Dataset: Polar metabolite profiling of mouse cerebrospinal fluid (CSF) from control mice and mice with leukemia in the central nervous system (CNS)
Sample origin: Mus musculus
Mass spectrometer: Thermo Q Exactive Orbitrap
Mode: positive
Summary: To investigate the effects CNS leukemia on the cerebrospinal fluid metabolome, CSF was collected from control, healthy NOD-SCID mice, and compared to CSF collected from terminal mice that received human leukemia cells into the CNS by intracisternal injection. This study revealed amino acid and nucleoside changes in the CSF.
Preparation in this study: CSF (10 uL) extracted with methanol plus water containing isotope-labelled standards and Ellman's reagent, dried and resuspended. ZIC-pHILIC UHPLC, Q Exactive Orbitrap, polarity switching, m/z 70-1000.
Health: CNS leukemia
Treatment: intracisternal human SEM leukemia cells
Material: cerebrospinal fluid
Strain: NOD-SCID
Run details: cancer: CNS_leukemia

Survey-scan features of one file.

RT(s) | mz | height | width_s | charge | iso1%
699 | 267.060 | 6.4e5 | 13 | - | -
699 | 276.155 | 6.4e5 | 11 | - | -
699 | 225.086 | 6.3e5 | 6 | - | -
699 | 212.103 | 5.9e5 | 8 | - | -
699 | 164.091 | 5.9e5 | 6 | - | -
699 | 207.105 | 5.0e5 | 10 | - | -
699 | 239.102 | 4.8e5 | 11 | - | -
699 | 206.092 | 3.8e5 | 57 | - | -
699 | 179.081 | 3.5e5 | 6 | - | -
699 | 123.078 | 3.5e5 | 41 | - | -
699 | 236.102 | 3.4e5 | 30 | - | -
699 | 160.096 | 3.2e5 | 16 | - | -
699 | 211.071 | 3.1e5 | 40 | - | -
699 | 309.164 | 2.6e5 | 10 | - | -
699 | 135.055 | 2.5e5 | 79 | - | -
699 | 140.070 | 2.5e5 | 10 | - | -
699 | 186.123 | 2.5e5 | 338 | - | -
699 | 421.107 | 2.4e5 | 40 | - | -
699 | 214.118 | 2.4e5 | 24 | - | -
699 | 145.069 | 2.3e5 | 29 | - | -
699 | 174.039 | 2.2e5 | 18 | - | -
699 | 287.087 | 2.0e5 | 13 | - | -
699 | 161.092 | 2.0e5 | 27 | - | -
702 | 298.186 | 3.8e5 | 14 | - | -
703 | 383.092 | 5.3e5 | 21 | - | -
703 | 346.087 | 4.6e5 | 16 | - | -
703 | 386.128 | 3.6e5 | 27 | - | -
703 | 377.070 | 3.5e5 | 18 | - | -
703 | 429.113 | 3.0e5 | 13 | - | -
703 | 437.091 | 3.0e5 | 35 | - | -
703 | 478.118 | 2.8e5 | 68 | - | -
703 | 289.066 | 2.6e5 | 22 | - | -
703 | 214.034 | 2.5e5 | 21 | - | -
703 | 207.061 | 2.4e5 | 72 | - | -
703 | 334.233 | 2.4e5 | 34 | - | -
703 | 469.128 | 2.3e5 | 11 | - | -
703 | 348.075 | 2.2e5 | 11 | - | -
703 | 410.092 | 2.1e5 | 35 | - | -
705 | 190.034 | 5.3e5 | 65 | - | -
705 | 225.071 | 5.2e5 | 43 | - | -
705 | 358.076 | 3.5e5 | 14 | - | -
705 | 445.038 | 2.7e5 | 10 | - | -
705 | 268.066 | 2.6e5 | 13 | - | -
705 | 360.053 | 2.4e5 | 27 | - | -
705 | 472.129 | 2.2e5 | 42 | - | -
705 | 392.081 | 2.2e5 | 70 | - | -
705 | 463.170 | 2.1e5 | 53 | - | -
705 | 250.055 | 2.1e5 | 10 | - | -
707 | 260.039 | 5.8e5 | 10 | - | -
707 | 317.061 | 4.2e5 | 14 | - | -
707 | 247.055 | 3.5e5 | 10 | - | -
707 | 446.092 | 3.4e5 | 18 | - | -
707 | 314.050 | 2.5e5 | 14 | - | -
708 | 216.050 | 1.9e6 | 13 | 1 | 9
708 | 282.081 | 9.9e5 | 14 | - | -
708 | 271.055 | 7.6e5 | 11 | - | -
708 | 284.133 | 5.6e5 | 6 | - | -
708 | 287.037 | 4.5e5 | 13 | - | -
708 | 229.034 | 4.5e5 | 16 | - | -
708 | 356.081 | 4.1e5 | 30 | - | -
708 | 452.102 | 2.8e5 | 88 | - | -
708 | 172.024 | 2.1e5 | 10 | - | -
710 | 247.044 | 2.6e6 | 14 | 1 | 9
710 | 253.102 | 1.7e6 | 34 | - | -
710 | 384.113 | 7.8e5 | 14 | - | -
710 | 171.028 | 6.4e5 | 18 | - | -
710 | 320.060 | 6.0e5 | 16 | - | -
710 | 238.092 | 4.3e5 | 16 | - | -
710 | 200.040 | 3.3e5 | 14 | - | -
710 | 313.066 | 3.2e5 | 14 | - | -
710 | 405.065 | 2.8e5 | 16 | - | -
710 | 359.060 | 2.4e5 | 38 | - | -
710 | 189.050 | 2.3e5 | 54 | - | -
710 | 243.060 | 2.1e5 | 11 | - | -
711 | 443.051 | 9.3e5 | 11 | - | -
711 | 315.066 | 4.6e5 | 11 | - | -
711 | 274.040 | 4.0e5 | 13 | - | -
711 | 434.091 | 3.2e5 | 16 | - | -
711 | 323.045 | 3.1e5 | 6 | - | -
711 | 465.033 | 3.1e5 | 14 | - | -
711 | 238.038 | 2.8e5 | 10 | - | -
711 | 187.144 | 2.7e5 | 54 | - | -
711 | 131.118 | 2.7e5 | 21 | - | -
711 | 194.030 | 2.3e5 | 10 | - | -
713 | 366.066 | 2.8e6 | 19 | 1 | 12
713 | 307.076 | 2.1e6 | 14 | 1 | 9
713 | 322.076 | 1.6e6 | 37 | 1 | 11
713 | 236.051 | 9.5e5 | 14 | - | -
713 | 160.181 | 9.2e5 | 30 | - | -
713 | 393.113 | 6.1e5 | 14 | - | -
713 | 197.022 | 4.9e5 | 11 | - | -
713 | 166.064 | 4.5e5 | 18 | - | -
713 | 196.025 | 3.7e5 | 11 | - | -
713 | 252.029 | 3.1e5 | 11 | - | -
713 | 375.054 | 2.8e5 | 43 | - | -
715 | 211.002 | 5.2e5 | 14 | - | -
715 | 383.128 | 5.0e5 | 24 | - | -
715 | 82.014 | 3.3e5 | 13 | - | -
715 | 442.118 | 2.1e5 | 35 | - | -
716 | 124.041 | 4.6e5 | 14 | - | -
716 | 141.051 | 2.7e5 | 14 | - | -
719 | 289.102 | 4.4e5 | 13 | - | -
719 | 171.149 | 4.0e5 | 379 | - | -
721 | 364.243 | 2.3e6 | 37 | 1 | 21
721 | 164.103 | 1.7e6 | 19 | - | -
721 | 244.045 | 8.2e5 | 19 | - | -
721 | 619.165 | 8.1e5 | 14 | 1 | 27
721 | 382.133 | 4.4e5 | 22 | - | -
721 | 375.102 | 3.1e5 | 21 | - | -
721 | 343.065 | 2.2e5 | 27 | - | -
721 | 422.128 | 2.1e5 | 29 | - | -
721 | 613.157 | 2.1e5 | 10 | - | -
721 | 504.097 | 2.0e5 | 21 | - | -
723 | 375.223 | 1.5e6 | 14 | 1 | 20
723 | 188.115 | 1.1e6 | 16 | 2 | 19
723 | 100.087 | 1.1e6 | 32 | - | -
723 | 340.123 | 8.9e5 | 18 | - | -
723 | 387.054 | 3.6e5 | 18 | - | -
723 | 342.102 | 2.3e5 | 24 | - | -
723 | 212.084 | 2.0e5 | 42 | - | -
723 | 261.071 | 2.0e5 | 19 | - | -
724 | 231.061 | 2.0e5 | 32 | - | -
726 | 391.086 | 2.7e5 | 16 | - | -
726 | 319.065 | 2.4e5 | 37 | - | -
726 | 279.070 | 2.2e5 | 19 | - | -
726 | 409.097 | 2.1e5 | 13 | - | -
727 | 271.044 | 2.9e5 | 13 | - | -
727 | 185.128 | 2.8e5 | 22 | - | -
729 | 369.249 | 8.5e5 | 26 | 1 | 21
729 | 201.039 | 6.5e5 | 18 | - | -
729 | 280.066 | 4.1e5 | 16 | - | -
729 | 369.081 | 2.6e5 | 11 | - | -
729 | 261.060 | 2.5e5 | 22 | - | -
729 | 336.055 | 2.4e5 | 26 | - | -
729 | 389.070 | 2.2e5 | 29 | - | -
729 | 499.071 | 2.0e5 | 32 | - | -
731 | 353.996 | 5.8e5 | 10 | - | -
731 | 484.975 | 5.7e5 | 13 | - | -
731 | 502.001 | 4.7e5 | 13 | - | -
731 | 244.023 | 2.5e5 | 14 | - | -
731 | 374.071 | 2.2e5 | 46 | - | -
732 | 191.139 | 2.1e6 | 14 | 1 | 9
732 | 297.056 | 1.7e6 | 13 | 1 | 18
732 | 256.029 | 1.1e6 | 14 | - | -
732 | 382.097 | 4.1e5 | 19 | - | -
732 | 312.970 | 2.4e5 | 10 | - | -
734 | 222.097 | 2.9e6 | 10 | - | -
734 | 215.102 | 2.4e6 | 6 | - | -
734 | 201.087 | 2.3e6 | 6 | - | -
734 | 187.107 | 2.3e6 | 10 | - | -
734 | 113.071 | 2.2e6 | 6 | - | -
734 | 195.076 | 2.0e6 | 6 | - | -
734 | 143.081 | 2.0e6 | 6 | - | -
734 | 310.112 | 1.9e6 | 6 | - | -
734 | 414.005 | 1.8e6 | 6 | - | -
734 | 178.133 | 1.7e6 | 6 | - | -
734 | 213.087 | 1.6e6 | 6 | - | -
734 | 259.091 | 1.5e6 | 8 | - | -
734 | 219.097 | 1.5e6 | 6 | - | -
734 | 248.112 | 1.5e6 | 6 | - | -
734 | 292.102 | 1.4e6 | 6 | - | -
734 | 257.076 | 1.3e6 | 6 | - | -
734 | 162.112 | 1.1e6 | 6 | - | -
734 | 127.086 | 1.0e6 | 6 | - | -
734 | 189.086 | 9.6e5 | 6 | - | -
734 | 293.097 | 9.5e5 | 8 | - | -
734 | 230.113 | 9.3e5 | 6 | - | -
734 | 255.097 | 8.6e5 | 26 | - | -
734 | 234.096 | 8.3e5 | 6 | - | -
734 | 159.076 | 8.0e5 | 6 | - | -
734 | 209.092 | 7.6e5 | 6 | - | -
734 | 191.081 | 6.9e5 | 6 | - | -
734 | 122.076 | 6.9e5 | 16 | - | -
734 | 205.118 | 6.7e5 | 8 | - | -
734 | 268.102 | 6.5e5 | 6 | - | -
734 | 274.091 | 5.8e5 | 8 | - | -
734 | 164.091 | 5.8e5 | 8 | - | -
734 | 225.086 | 5.5e5 | 11 | - | -
734 | 220.081 | 5.4e5 | 13 | - | -
734 | 184.073 | 5.2e5 | 10 | - | -
734 | 243.097 | 5.1e5 | 13 | - | -
734 | 257.112 | 4.5e5 | 53 | - | -
734 | 368.081 | 4.0e5 | 26 | - | -
734 | 175.107 | 3.9e5 | 56 | - | -
734 | 207.076 | 3.8e5 | 6 | - | -
734 | 244.128 | 3.4e5 | 13 | - | -
734 | 179.081 | 3.2e5 | 11 | - | -
734 | 151.625 | 3.0e5 | 26 | - | -
734 | 142.938 | 2.7e5 | 16 | - | -
734 | 160.097 | 2.6e5 | 51 | - | -
734 | 170.092 | 2.6e5 | 16 | - | -
734 | 211.071 | 2.5e5 | 18 | - | -
734 | 379.133 | 2.2e5 | 14 | - | -
734 | 121.076 | 2.2e5 | 51 | - | -
734 | 129.102 | 2.1e5 | 27 | - | -
734 | 109.076 | 2.1e5 | 48 | - | -
734 | 210.087 | 2.0e5 | 23 | - | -
736 | 295.058 | 3.1e5 | 13 | - | -
740 | 116.070 | 1.2e6 | 16 | - | -
740 | 133.097 | 1.0e6 | 16 | - | -
